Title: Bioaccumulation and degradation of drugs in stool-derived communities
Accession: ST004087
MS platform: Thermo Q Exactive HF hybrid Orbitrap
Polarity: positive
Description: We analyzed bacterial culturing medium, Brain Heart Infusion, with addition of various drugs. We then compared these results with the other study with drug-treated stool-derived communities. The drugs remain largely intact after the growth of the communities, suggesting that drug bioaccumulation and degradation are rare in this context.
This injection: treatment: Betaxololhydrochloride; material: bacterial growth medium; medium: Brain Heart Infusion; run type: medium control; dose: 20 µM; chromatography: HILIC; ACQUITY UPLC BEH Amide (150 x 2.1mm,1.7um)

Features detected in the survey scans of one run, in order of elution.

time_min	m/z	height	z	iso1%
2.85	432.208	4.9e5	-	-
2.85	451.230	4.6e5	-	-
2.85	446.298	3.7e5	-	-
2.85	690.332	3.6e5	-	-
2.85	506.246	3.3e5	-	-
2.86	644.307	4.0e6	1	31
2.86	290.135	3.9e6	1	13
2.86	170.092	3.6e6	-	-
2.86	341.218	2.8e6	1	14
2.86	723.365	2.5e6	3	158
2.86	315.166	1.7e6	-	-
2.86	403.230	1.6e6	1	26
2.86	213.171	1.4e6	-	-
2.86	533.267	8.9e5	-	-
2.86	434.224	7.1e5	-	-
2.86	157.134	6.9e5	-	-
2.86	131.333	6.9e5	-	-
2.86	488.307	6.5e5	-	-
2.86	164.129	5.9e5	-	-
2.86	137.610	5.5e5	-	-
2.86	385.220	5.5e5	-	-
2.86	427.230	5.0e5	-	-
2.86	131.336	4.9e5	-	-
2.86	172.121	4.6e5	-	-
2.86	650.364	4.6e5	-	-
2.86	706.344	4.2e5	-	-
2.86	173.021	4.0e5	-	-
2.86	287.171	3.8e5	-	-
2.86	473.309	3.7e5	-	-
2.86	582.288	3.6e5	-	-
2.86	231.170	3.5e5	-	-
2.86	334.161	4.0e6	1	18
2.86	463.204	2.0e6	1	24
2.86	450.257	1.3e6	-	-
2.86	502.299	1.3e6	-	-
2.86	351.203	1.2e6	-	-
2.86	519.294	1.2e6	1	34
2.86	319.150	8.8e5	-	-
2.86	287.117	8.2e5	-	-
2.86	288.228	7.6e5	-	-
2.86	507.269	5.6e5	2	64
2.86	251.653	5.5e5	-	-
2.86	757.375	5.0e5	-	-
2.86	669.357	4.0e5	-	-
2.86	474.292	4.0e5	-	-
2.86	299.687	3.9e5	-	-
2.87	252.108	3.5e6	1	10
2.87	428.262	2.3e6	1	25
2.87	442.748	2.1e6	2	41
2.87	234.097	1.8e6	-	-
2.87	348.070	1.7e6	-	-
2.87	387.187	1.5e6	-	-
2.87	365.105	1.3e6	-	-
2.87	278.135	1.3e6	-	-
2.87	679.685	1.1e6	3	94
2.87	444.282	1.1e6	-	-
2.87	428.214	9.8e5	-	-
2.87	403.182	9.3e5	-	-
2.87	214.634	8.3e5	-	-
2.87	596.376	6.8e5	-	-
2.87	268.166	5.8e5	-	-
2.87	409.244	5.6e5	-	-
2.87	529.334	4.7e5	-	-
2.87	486.292	4.0e5	-	-
2.87	423.223	3.6e5	-	-
2.88	405.198	3.6e6	1	14
2.88	416.214	2.5e6	1	19
2.88	600.299	2.3e6	1	26
2.88	443.218	1.8e6	2	44
2.88	398.204	1.4e6	-	-
2.88	724.315	1.4e6	1	44
2.88	198.087	1.2e6	-	-
2.88	559.272	1.0e6	-	-
2.88	267.101	9.6e5	-	-
2.88	409.220	9.3e5	-	-
2.88	358.172	8.6e5	-	-
2.88	318.130	7.6e5	-	-
2.88	485.235	7.3e5	-	-
2.88	372.188	6.6e5	-	-
2.88	422.736	5.5e5	-	-
2.88	488.283	5.5e5	-	-
2.88	325.113	5.0e5	-	-
2.88	223.075	4.1e5	-	-
2.88	515.318	3.9e5	-	-
2.88	414.271	3.5e6	1	20
2.88	375.224	3.3e6	1	18
2.88	185.128	3.3e6	2	17
2.88	661.331	3.1e6	3	113
2.88	375.235	2.8e6	1	15
2.88	418.266	1.7e6	-	-
2.88	187.126	1.6e6	-	-
2.88	147.587	9.6e5	-	-
2.88	174.160	8.8e5	-	-
2.88	381.213	8.6e5	-	-
2.88	626.387	8.1e5	-	-
2.88	300.167	7.9e5	-	-
2.88	352.727	7.8e5	-	-
2.88	465.201	6.6e5	-	-
2.88	313.697	6.5e5	-	-
2.88	318.203	5.3e5	-	-
2.88	432.282	5.1e5	-	-
2.88	241.129	3.6e5	-	-
2.89	357.250	4.4e6	1	16
2.89	369.250	4.1e6	1	23
2.89	179.128	3.9e6	-	-
2.89	443.743	3.2e6	2	57
2.89	373.245	2.5e6	-	-
2.89	360.688	2.5e6	2	36
2.89	294.167	2.0e6	-	-
2.89	400.256	1.6e6	-	-
2.89	383.204	1.6e6	-	-
2.89	416.262	1.5e6	-	-
2.89	388.256	1.5e6	-	-
2.89	617.651	1.4e6	3	116
2.89	425.725	1.4e6	2	45
2.89	111.559	1.3e6	-	-
2.89	435.208	1.2e6	-	-
2.89	384.188	1.1e6	-	-
2.89	589.282	1.0e6	-	-
2.89	111.562	9.2e5	-	-
2.89	548.293	7.1e5	-	-
2.89	325.043	6.9e5	-	-
2.89	460.275	6.9e5	-	-
2.89	272.197	6.5e5	-	-
2.89	61.545	6.3e5	-	-
2.89	250.166	6.1e5	-	-
2.89	68.546	6.0e5	-	-
2.89	349.191	6.0e5	-	-
2.89	297.192	4.9e5	-	-
2.89	247.178	4.9e5	-	-
2.89	318.677	4.8e5	-	-
2.89	68.547	4.7e5	-	-
2.89	499.299	4.7e5	-	-
2.89	61.546	4.4e5	-	-
2.89	373.183	4.1e5	-	-
2.89	608.295	3.9e5	-	-
2.89	437.214	3.6e5	-	-
2.89	280.165	3.5e5	-	-
2.89	679.353	4.2e6	1	34
2.89	549.303	4.1e6	1	28
2.89	331.209	3.8e6	1	12
2.89	402.246	2.4e6	1	20
2.89	180.087	2.3e6	-	-
2.89	374.240	2.0e6	-	-
2.89	422.251	2.0e6	1	26
2.89	275.155	1.8e6	2	34
2.89	546.240	1.3e6	-	-
2.89	764.365	1.0e6	-	-
2.89	419.177	1.0e6	-	-
2.89	225.124	9.6e5	-	-
2.89	413.763	9.3e5	-	-
2.89	412.219	9.3e5	-	-
2.89	386.204	7.9e5	-	-
2.89	547.291	7.5e5	-	-
2.89	521.277	7.5e5	2	73
2.89	224.139	7.4e5	-	-
2.89	474.267	6.6e5	-	-
2.89	622.321	6.2e5	-	-
2.89	257.161	5.1e5	-	-
2.89	363.200	5.0e5	-	-
2.89	612.373	4.7e5	-	-
2.89	295.096	4.6e5	-	-
2.89	346.209	3.4e5	-	-
2.89	469.241	3.4e5	-	-
2.89	326.145	3.3e5	-	-
2.90	338.182	3.9e6	1	15
2.90	259.140	3.2e6	1	14
2.90	163.071	3.1e6	-	-
2.90	189.135	3.0e6	-	-
2.90	74.024	2.8e6	-	-
2.90	382.686	2.7e6	2	52
2.90	348.140	2.5e6	-	-
2.90	345.177	2.1e6	-	-
2.90	201.087	2.1e6	-	-
2.90	631.276	1.8e6	1	30
2.90	312.167	1.7e6	-	-
2.90	490.215	1.4e6	1	21
2.90	504.249	1.2e6	-	-
2.90	462.220	1.1e6	-	-
2.90	368.698	1.0e6	-	-
2.90	545.256	9.5e5	-	-
2.90	188.139	9.1e5	-	-
2.90	485.772	9.1e5	2	37
2.90	489.276	8.4e5	2	49
2.90	802.446	8.3e5	1	51
2.90	455.225	7.8e5	-	-
2.90	489.231	7.7e5	-	-
2.90	306.130	7.3e5	-	-
2.90	304.652	7.2e5	-	-
2.90	406.182	6.6e5	-	-
2.90	187.071	6.4e5	-	-
2.90	263.635	6.4e5	-	-
2.90	275.135	6.2e5	-	-
2.90	323.145	6.2e5	-	-
2.90	370.173	5.2e5	-	-
2.90	449.188	4.7e5	-	-
2.90	240.097	4.2e5	-	-
2.90	402.198	4.2e5	-	-
2.90	418.193	4.2e5	-	-
2.90	377.167	4.0e5	-	-
2.90	725.860	3.4e5	-	-
2.91	646.662	3.7e6	3	81
2.91	328.106	3.6e6	1	17
2.91	373.172	3.1e6	1	18
2.91	405.711	1.1e6	-	-
2.91	208.082	9.8e5	-	-
2.91	522.267	7.1e5	-	-
2.91	306.690	6.4e5	-	-
2.91	339.140	6.2e5	-	-
2.91	523.225	6.1e5	-	-
2.91	317.145	5.5e5	-	-
2.91	264.108	5.3e5	-	-
2.91	350.156	4.6e5	-	-
2.91	558.326	4.3e5	-	-
2.91	413.214	3.3e5	-	-
2.91	157.108	4.0e6	2	11
2.91	310.176	3.7e6	1	17
2.91	178.071	3.3e6	-	-
2.91	324.059	3.3e6	-	-
2.91	282.118	3.1e6	-	-
2.91	204.098	2.6e6	-	-
2.91	220.082	1.8e6	-	-
2.91	192.087	1.5e6	-	-
2.91	274.103	1.4e6	-	-
2.91	408.210	1.2e6	1	29
2.91	561.252	1.2e6	1	27
2.91	411.162	8.3e5	-	-
2.91	546.288	7.0e5	-	-
2.91	222.097	7.0e5	-	-
2.91	389.215	5.7e5	-	-
2.91	279.119	5.6e5	-	-
2.91	324.184	5.1e5	-	-
2.91	590.299	5.1e5	2	77
2.91	700.327	4.7e5	-	-
2.91	388.183	4.6e5	-	-
2.91	125.071	4.2e5	-	-
2.91	401.726	3.9e5	-	-
2.91	470.249	3.8e5	-	-
2.91	544.773	3.7e5	-	-
2.92	235.093	4.3e6	1	10
2.92	295.114	3.9e6	1	14
2.92	305.146	3.4e6	1	12
2.92	133.584	2.8e6	-	-
2.92	250.092	2.0e6	-	-
2.92	231.098	1.5e6	-	-
2.92	259.093	1.4e6	-	-
2.92	238.092	1.3e6	-	-
2.92	112.051	1.2e6	-	-
2.92	292.103	8.6e5	-	-
2.92	378.151	8.4e5	-	-
2.92	253.086	8.3e5	-	-
2.92	283.153	8.0e5	-	-
2.92	344.200	6.8e5	-	-
2.92	264.119	6.4e5	-	-
2.92	347.156	5.9e5	-	-
2.92	324.167	4.5e5	-	-
2.92	666.997	4.2e5	3	73
2.92	171.113	3.7e5	-	-
2.93	253.130	3.9e6	1	12
2.93	143.105	3.7e6	-	-
2.93	303.203	3.2e6	1	14
2.93	136.590	2.8e6	-	-
2.93	285.203	2.5e6	-	-
2.93	262.104	2.2e6	-	-
2.93	161.129	1.8e6	-	-
2.93	646.323	1.7e6	-	-
2.93	381.711	1.2e6	-	-
2.93	309.129	1.1e6	-	-
2.93	249.145	1.1e6	-	-
2.93	313.175	1.0e6	-	-
2.93	435.173	7.6e5	-	-
2.93	432.244	7.4e5	-	-
2.93	389.167	7.0e5	-	-
2.93	556.299	6.8e5	2	53
2.93	143.607	5.7e5	-	-
2.93	172.108	5.4e5	-	-
2.93	265.195	5.0e5	-	-
2.93	381.151	4.6e5	-	-
2.93	277.656	4.6e5	-	-
2.93	392.166	4.3e5	-	-
2.93	470.759	4.1e5	-	-
2.93	414.128	4.1e5	-	-
2.93	445.277	4.0e5	-	-
2.93	762.415	3.9e5	-	-
2.93	336.691	3.4e5	-	-
2.94	476.199	4.5e6	-	-
2.94	364.065	4.1e6	-	-
2.94	234.109	3.3e6	1	10
2.94	361.220	1.5e6	-	-
2.94	589.310	1.3e6	2	91
2.94	152.057	1.2e6	-	-
2.94	361.208	1.1e6	-	-
2.94	695.673	1.1e6	3	115
2.94	251.192	1.1e6	-	-
2.94	83.061	9.0e5	-	-
2.94	404.251	8.6e5	-	-
2.94	440.238	8.5e5	-	-
2.94	436.240	7.8e5	-	-
2.94	93.045	7.6e5	-	-
2.94	342.177	6.9e5	-	-
2.94	195.123	6.3e5	-	-
2.94	435.241	6.3e5	-	-
2.94	388.231	6.1e5	-	-
2.94	427.230	6.0e5	-	-
2.94	395.204	5.5e5	-	-
2.94	204.087	4.6e5	-	-
2.94	597.308	4.3e5	-	-
2.94	460.252	4.3e5	-	-
2.94	82.053	3.9e5	-	-
2.94	272.172	4.2e6	-	-
2.94	157.074	3.6e6	-	-
2.94	446.261	3.1e6	1	23
2.94	261.119	1.2e6	-	-
2.94	95.061	1.1e6	-	-
2.94	582.302	1.0e6	2	59
2.94	193.082	9.8e5	-	-
2.94	408.234	9.7e5	-	-
2.94	221.077	9.5e5	-	-
2.94	414.246	7.9e5	-	-
2.94	290.208	7.5e5	-	-
2.94	421.187	4.5e5	-	-
2.95	675.284	1.9e6	-	-
2.95	400.230	1.4e6	-	-
2.95	252.134	1.3e6	-	-
2.95	260.172	1.2e6	-	-
2.95	175.770	1.1e6	-	-
2.95	181.157	8.2e5	-	-
2.95	265.239	6.1e5	-	-
2.95	533.293	5.6e5	-	-
2.95	97.040	4.6e5	-	-
2.95	108.056	4.0e5	-	-
2.95	158.092	3.1e6	-	-
2.95	257.197	2.2e6	-	-
2.95	336.140	1.4e6	-	-
2.95	675.331	1.1e6	1	52
2.95	315.203	1.1e6	-	-
2.95	174.472	1.1e6	-	-
2.95	258.187	8.8e5	-	-
2.95	114.103	4.9e5	-	-
2.95	113.071	4.8e5	-	-
2.96	457.277	2.7e6	1	23
2.96	322.708	1.1e6	-	-
2.96	174.135	8.6e5	-	-
2.96	611.304	6.8e5	2	67
2.96	438.736	5.8e5	-	-
2.96	734.871	4.5e5	-	-
2.96	503.282	3.8e5	-	-
2.96	98.060	3.4e5	-	-
2.97	138.137	2.7e6	-	-
2.97	372.224	2.6e6	-	-
2.97	577.246	2.3e6	-	-
2.97	263.087	1.9e6	-	-
2.97	317.193	1.7e6	-	-
2.97	112.087	1.4e6	-	-
2.97	360.224	1.4e6	-	-
2.97	101.108	1.2e6	-	-
2.97	92.131	9.8e5	-	-
2.97	102.092	9.1e5	-	-
2.97	301.187	8.1e5	-	-
2.97	241.130	6.1e5	-	-
2.97	431.261	5.4e5	-	-
2.97	85.076	5.0e5	-	-
2.97	398.240	4.6e5	-	-
2.97	335.156	4.3e5	-	-
2.97	111.092	3.5e5	-	-
2.97	257.234	3.9e6	-	-
2.97	430.241	3.4e6	1	23
2.97	247.658	3.1e6	-	-
2.97	396.237	2.8e6	2	51
2.97	490.215	2.7e6	-	-
2.97	293.218	2.1e6	-	-
2.97	70.066	1.6e6	-	-
2.97	313.187	1.4e6	-	-
2.97	669.352	9.7e5	2	95
2.97	191.066	9.5e5	-	-
2.97	112.076	9.3e5	-	-
2.97	302.523	8.8e5	-	-
2.97	131.084	8.0e5	-	-
2.97	147.614	7.9e5	-	-
2.97	146.129	7.8e5	-	-
2.97	390.235	7.6e5	-	-
2.97	146.614	7.0e5	-	-
2.97	207.627	5.5e5	-	-
2.97	80.050	4.9e5	-	-
2.97	82.066	3.6e5	-	-
2.98	289.187	2.8e6	-	-
2.98	494.309	2.3e6	1	28
2.98	533.274	1.0e6	-	-
2.98	329.193	5.5e5	-	-
2.98	408.751	4.7e5	-	-
2.99	213.098	3.0e6	-	-
2.99	257.124	2.4e6	-	-
2.99	391.201	2.2e6	-	-
2.99	231.623	1.4e6	-	-
2.99	260.053	1.4e6	-	-
2.99	285.120	1.3e6	-	-
2.99	257.179	1.0e6	-	-
2.99	493.178	8.6e5	-	-
2.99	478.253	7.8e5	-	-
2.99	219.147	6.7e5	-	-
